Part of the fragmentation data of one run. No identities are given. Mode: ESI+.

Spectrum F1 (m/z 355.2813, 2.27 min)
WEAK, ≤ 10 %: 337.2753	263.2355	245.2270	296.1956	314.2162	133.1012
STRONG, > 10 %: 355.2824	295.1941	313.2074

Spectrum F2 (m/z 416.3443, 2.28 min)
WEAK, ≤ 10 %: 356.2440	313.2002	283.2661	314.2135	399.2365	100.1123	299.1616	399.3430	356.2698
STRONG, > 10 %: 296.1980	295.1958	59.0622	356.2178	399.2556

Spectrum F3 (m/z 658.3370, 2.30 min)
WEAK, ≤ 10 %: 116.9679	310.3112	292.2995	459.2836	641.4187
STRONG, > 10 %: 195.0361	658.3422	464.3123

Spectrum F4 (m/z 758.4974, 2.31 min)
WEAK, ≤ 10 %: 459.2208	503.1046	281.0484	332.1163	184.0741
STRONG, > 10 %: 502.2589	758.5011	441.2074

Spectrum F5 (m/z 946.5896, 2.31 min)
WEAK, ≤ 10 %: 656.2712	342.3094	441.2199	482.3339	922.5446	341.3037	465.3226	310.3069
STRONG, > 10 %: 464.3129	946.5986	904.5033	861.4703	459.2108	292.3069

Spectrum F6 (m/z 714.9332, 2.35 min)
WEAK, ≤ 10 %: 446.3068	655.4044	594.4778	464.2797	219.7894	464.2888	446.2903	192.9597	564.2222
STRONG, > 10 %: 464.3145	459.2214	292.2981	441.2258	310.3021

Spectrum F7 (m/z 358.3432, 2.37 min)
WEAK, ≤ 10 %: 152.0618	229.0389	196.9181	228.0944	167.0892	274.9723	215.0234	165.0717
STRONG, > 10 %: 341.0941	59.0629	358.3417	256.9651

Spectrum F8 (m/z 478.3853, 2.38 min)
WEAK, ≤ 10 %: 337.2733	85.0301	58.0681	195.0361	296.1986	83.0869	59.0635	344.1949	377.1910	174.1490	299.1915	306.3127
STRONG, > 10 %: 478.3874	100.1127

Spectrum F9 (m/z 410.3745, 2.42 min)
WEAK, ≤ 10 %: 167.0325	172.1434	261.1492	393.3199	279.1591	115.0764	113.1331	57.0747	217.0168
STRONG, > 10 %: 410.3728	149.0229	59.0628	393.2258	155.1177

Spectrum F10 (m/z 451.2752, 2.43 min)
WEAK, ≤ 10 %: 195.0369	390.9706	391.0899	335.2901	321.2096	390.9585	232.9897
STRONG, > 10 %: 392.2827	451.2759	352.3202	59.0624	100.1125	391.2796	391.1790

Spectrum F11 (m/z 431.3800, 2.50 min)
WEAK, ≤ 10 %: 116.9676	85.0293	372.3064	86.0325	383.2876	372.2386	87.0334	414.3283
STRONG, > 10 %: 431.3813	371.2270	237.0836	195.0352

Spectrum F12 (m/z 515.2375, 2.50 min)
WEAK, ≤ 10 %: 497.3434	308.2601	250.9978	321.2061	148.8894	149.0748	146.8738	321.2234	455.3053	266.2468	513.5952
STRONG, > 10 %: 515.2362	232.9828	385.2874

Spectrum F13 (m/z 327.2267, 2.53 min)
WEAK, ≤ 10 %: 310.2791	62.0616	309.3021	215.0253	152.0644	310.3035	251.0480	63.0664	59.0614	233.0360	228.0985	83.0881	98.9875
STRONG, > 10 %: 327.2278

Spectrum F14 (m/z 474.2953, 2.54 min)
WEAK, ≤ 10 %: 176.9977	351.2727	439.3564	195.0346	280.0911	85.0257	301.2194	472.7845	439.3261	59.0644
STRONG, > 10 %: 474.2929	431.2545	413.2346

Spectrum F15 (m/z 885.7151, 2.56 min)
WEAK, ≤ 10 %: 339.2227	764.4767	603.3125	825.4904	546.3484	764.4504
STRONG, > 10 %: 603.4609	321.2090	885.7196

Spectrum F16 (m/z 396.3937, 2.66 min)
WEAK, ≤ 10 %: 339.3356	249.0760	261.1509	101.0606	113.1341	379.2987	98.0998
STRONG, > 10 %: 396.3956	149.0232	353.3503	379.2103	70.0672	310.3101	308.2938

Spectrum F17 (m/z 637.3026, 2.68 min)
WEAK, ≤ 10 %: 393.0854	337.0233	469.1157
STRONG, > 10 %: 637.3022	581.2402	525.1785

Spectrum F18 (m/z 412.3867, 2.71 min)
WEAK, ≤ 10 %: 100.1140	395.3895	352.0300	149.0199	395.3053	353.3094	324.3266
STRONG, > 10 %: 412.3884	59.0624	353.2654	217.0186	293.0042	218.0209	232.9861

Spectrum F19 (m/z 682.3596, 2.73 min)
WEAK, ≤ 10 %: 525.1775	313.2778	679.3958	351.2613	680.1967	516.9022	350.3162	393.0804	351.7544	185.0721	314.2722
STRONG, > 10 %: 682.3632	637.3039	581.2404

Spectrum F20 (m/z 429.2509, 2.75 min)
WEAK, ≤ 10 %: 85.0289	370.3044
STRONG, > 10 %: 295.1937	429.2512	369.2294	313.2046

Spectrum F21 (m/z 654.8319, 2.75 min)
WEAK, ≤ 10 %: 337.0229	393.0864	469.1156	526.1830
STRONG, > 10 %: 637.3024	581.2407	638.3074	525.1785	582.2438

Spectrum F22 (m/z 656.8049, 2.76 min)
WEAK, ≤ 10 %: 527.1835	581.2419	526.1862	331.2845	584.2527	656.8015	654.3337	638.3098	337.0211
STRONG, > 10 %: 639.3094	583.2447	637.3049	640.3102	582.2462

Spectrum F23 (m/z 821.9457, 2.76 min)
WEAK, ≤ 10 %: 821.9458	660.2952	639.3108	638.2894	525.1715	353.2732	648.2946
STRONG, > 10 %: 659.2839	637.3026	656.8078	654.3238	581.2406

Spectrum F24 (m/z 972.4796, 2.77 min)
STRONG, > 10 %: 637.3036	654.3323	972.4792	581.2402

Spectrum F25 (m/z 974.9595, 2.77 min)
WEAK, ≤ 10 %: 638.3059	525.1871	659.2559	644.3232	644.3062	966.4467	643.3101	637.2745	654.3194
STRONG, > 10 %: 637.3070	659.2831	974.9697	581.2374	654.3425

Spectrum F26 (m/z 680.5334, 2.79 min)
WEAK, ≤ 10 %: 387.2451
STRONG, > 10 %: 332.2882	333.2908	515.3964	331.2834	314.2770	350.2580	313.2737	349.3146	315.2790	348.3121	350.3161	240.2400	239.2368

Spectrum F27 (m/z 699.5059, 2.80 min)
WEAK, ≤ 10 %: 639.4867	639.3188	369.2970	313.2021	461.2819	429.2538	583.2368	534.3792
STRONG, > 10 %: 699.5053	295.1935	625.4698	369.2389	607.4568	387.2429

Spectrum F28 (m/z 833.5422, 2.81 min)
WEAK, ≤ 10 %: 196.0411	668.9047	503.7704	295.1919	743.3312	489.2236	503.1042	668.8792	797.4824
STRONG, > 10 %: 668.4062	833.5455	503.2648	195.0352	817.3722

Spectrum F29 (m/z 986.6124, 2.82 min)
WEAK, ≤ 10 %: 986.6022	582.2641	583.2403	581.2285	655.2744
STRONG, > 10 %: 639.3093	638.3071	655.3326	656.3364	637.3033	654.3294

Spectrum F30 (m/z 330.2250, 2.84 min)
WEAK, ≤ 10 %: 295.2241	277.2164	294.3150	313.2379	74.0612
STRONG, > 10 %: 312.3268	149.0231	91.0554	313.1440	205.0845

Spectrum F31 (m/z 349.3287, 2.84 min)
WEAK, ≤ 10 %: 239.2372	258.2515	57.0725	313.2749	71.0874	95.0866	85.1022	109.1018
STRONG, > 10 %: 314.2773	332.2882	240.2405

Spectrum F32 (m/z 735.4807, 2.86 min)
WEAK, ≤ 10 %: 379.2836	313.2040	184.0748	461.2726	662.4306	551.4360
STRONG, > 10 %: 735.4802	699.5051	295.1934	625.4685	607.4597	387.2420	369.2302	405.2042

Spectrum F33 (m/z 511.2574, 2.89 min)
WEAK, ≤ 10 %: 451.0022	184.0741	104.1089	213.0038	353.2640	124.9977	395.1961	391.2130	213.0235
STRONG, > 10 %: 451.2308	377.1938	511.2503	450.2437	390.9710

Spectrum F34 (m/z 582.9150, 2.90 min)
WEAK, ≤ 10 %: 582.9184	116.9678	329.0008	443.2234	461.2376
STRONG, > 10 %: 195.0352	371.0547	389.0641	565.0764	417.7799

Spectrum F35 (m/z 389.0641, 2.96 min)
WEAK, ≤ 10 %: 389.0651	134.9786
STRONG, > 10 %: 195.0360	116.9683	371.0528

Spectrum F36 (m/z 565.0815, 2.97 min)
WEAK, ≤ 10 %: 565.0875	310.9951	443.2171	353.0422	504.2756	462.2345	116.9695	294.3130
STRONG, > 10 %: 371.0527	195.0356	505.2787	444.2271	466.3288	329.0066

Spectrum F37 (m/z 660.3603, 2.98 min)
WEAK, ≤ 10 %: 116.9674	504.2722	294.3184	312.3293	448.3211
STRONG, > 10 %: 195.0356	660.3555	466.3293

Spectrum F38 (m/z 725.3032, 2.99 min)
WEAK, ≤ 10 %: 427.0079	633.4626	603.2764	542.4451	531.3624
STRONG, > 10 %: 195.0353	725.3016	116.9673	603.0215	621.0412

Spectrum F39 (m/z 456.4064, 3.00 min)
WEAK, ≤ 10 %: 327.0640	358.9630	292.0255	341.3142
STRONG, > 10 %: 100.1129	322.2114	383.1379	439.2081	421.2684	321.2097	336.2344	439.1892	396.2497	327.0836

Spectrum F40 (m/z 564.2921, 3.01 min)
WEAK, ≤ 10 %: 161.9626
STRONG, > 10 %: 504.2747	443.2235	564.2964	461.2310

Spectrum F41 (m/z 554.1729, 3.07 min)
WEAK, ≤ 10 %: 537.1487	297.0812	537.4329	341.0186	519.1384	445.1190	73.0480
STRONG, > 10 %: 371.1006	355.0694	223.0632	281.0509	266.9992	554.1729	207.0329

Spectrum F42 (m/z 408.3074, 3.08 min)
WEAK, ≤ 10 %: 206.1516	178.1208	220.1665	164.1043	248.1614	192.1352	94.0270
STRONG, > 10 %: 250.1775	408.3076	221.1747	266.1722	406.2934	362.3022	81.0198

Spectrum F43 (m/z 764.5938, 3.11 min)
WEAK, ≤ 10 %: 222.1821	379.2865	249.1674	248.1595	236.1635
STRONG, > 10 %: 408.3074	250.1772	221.1740	266.1737	764.5974	406.2925	362.3018

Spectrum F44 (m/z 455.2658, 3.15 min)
WEAK, ≤ 10 %: 339.2216	377.2429	397.3256
STRONG, > 10 %: 321.2106	455.2668	395.2472

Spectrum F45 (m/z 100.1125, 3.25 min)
WEAK, ≤ 10 %: 53.0424
STRONG, > 10 %: 55.0573	83.0874	100.1145

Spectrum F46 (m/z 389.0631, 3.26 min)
WEAK, ≤ 10 %: 329.2424	389.0653	134.9796	152.9905
STRONG, > 10 %: 195.0359	116.9683	371.0554

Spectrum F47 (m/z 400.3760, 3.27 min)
WEAK, ≤ 10 %: 291.2672	365.2930	383.3275	382.3179
STRONG, > 10 %: 400.3773	340.3559	311.2949

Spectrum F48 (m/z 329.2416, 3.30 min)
WEAK, ≤ 10 %: 95.0847	59.0632	98.9882	63.0648	252.9924	123.0105	109.0989	85.1016	63.0713	57.0709
STRONG, > 10 %: 329.2435	312.2965	311.3130	62.0622

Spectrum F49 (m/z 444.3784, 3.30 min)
WEAK, ≤ 10 %: 100.1130	384.2501	323.2256	342.2382	309.2097	341.2364	311.2930
STRONG, > 10 %: 444.3795	59.0629	324.2290	310.2141

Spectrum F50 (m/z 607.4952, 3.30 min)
WEAK, ≤ 10 %: 547.2559	341.2390	413.2639	547.2126	547.3496	487.2101
STRONG, > 10 %: 323.2237

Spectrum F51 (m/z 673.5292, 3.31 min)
WEAK, ≤ 10 %: 389.2731	613.5038	328.3165	195.0365	574.3979
STRONG, > 10 %: 329.2422	673.5333	367.2772

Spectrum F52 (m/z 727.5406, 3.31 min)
WEAK, ≤ 10 %: 727.5316	383.2458	668.5225
STRONG, > 10 %: 667.5156	443.2671	309.2084	323.2252	607.4958

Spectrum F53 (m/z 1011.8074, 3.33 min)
WEAK, ≤ 10 %: 951.7848	309.2088	653.5031
STRONG, > 10 %: 667.5126	1011.8109	727.5410

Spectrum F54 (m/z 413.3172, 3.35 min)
WEAK, ≤ 10 %: 250.9917	395.3120	294.2788	353.2422	100.1128	311.0172	149.0832	353.0185
STRONG, > 10 %: 413.3195	293.0026	232.9805	148.8869	336.2914	149.0726

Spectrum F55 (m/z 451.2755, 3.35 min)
WEAK, ≤ 10 %: 451.2754	268.2711	59.0621	415.3402	390.9773	131.0699	306.8832	75.0456	132.0727	415.3782
STRONG, > 10 %: 416.3443	342.3086	434.3528	341.3077

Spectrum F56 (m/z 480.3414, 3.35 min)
WEAK, ≤ 10 %: 326.3422	462.3377	371.0995	267.2692	420.2044	297.0890	341.3058	439.3170	371.3046
STRONG, > 10 %: 480.3401	339.2882	308.3317	281.0528	463.3256

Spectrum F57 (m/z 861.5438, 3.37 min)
WEAK, ≤ 10 %: 503.2298	801.3592	801.5750	195.0305	184.0727	801.5379	517.1853
STRONG, > 10 %: 517.2542	577.2720	577.2502	801.4551	676.6451	503.2544	716.2535

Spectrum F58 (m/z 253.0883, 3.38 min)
WEAK, ≤ 10 %: 253.0886	134.9787	88.9382	114.9525	152.9881
STRONG, > 10 %: 195.0350	116.9681	59.0629

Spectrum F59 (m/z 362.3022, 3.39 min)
WEAK, ≤ 10 %: 235.2422	271.2603	95.0864	57.0716	71.0865	109.0999	326.2725	97.1013	345.2043	85.0998	123.1174
STRONG, > 10 %: 327.2881	345.2975	253.2515

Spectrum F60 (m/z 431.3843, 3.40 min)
WEAK, ≤ 10 %: 244.1942	244.2493	312.2938	227.1634	181.1615	257.2064	237.1061	175.1461
STRONG, > 10 %: 237.0832	431.3855	195.0343	116.9668	228.1947	413.3223

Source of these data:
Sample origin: Mus musculus
Time: 36 weeks of age
Method: QTOF positive mode
Genotype: wild type
Material: sciatic nerve
Strain: BKS (C57BLKS/J)
Treatment: high-fat diet (54% kcal lard)
Dataset: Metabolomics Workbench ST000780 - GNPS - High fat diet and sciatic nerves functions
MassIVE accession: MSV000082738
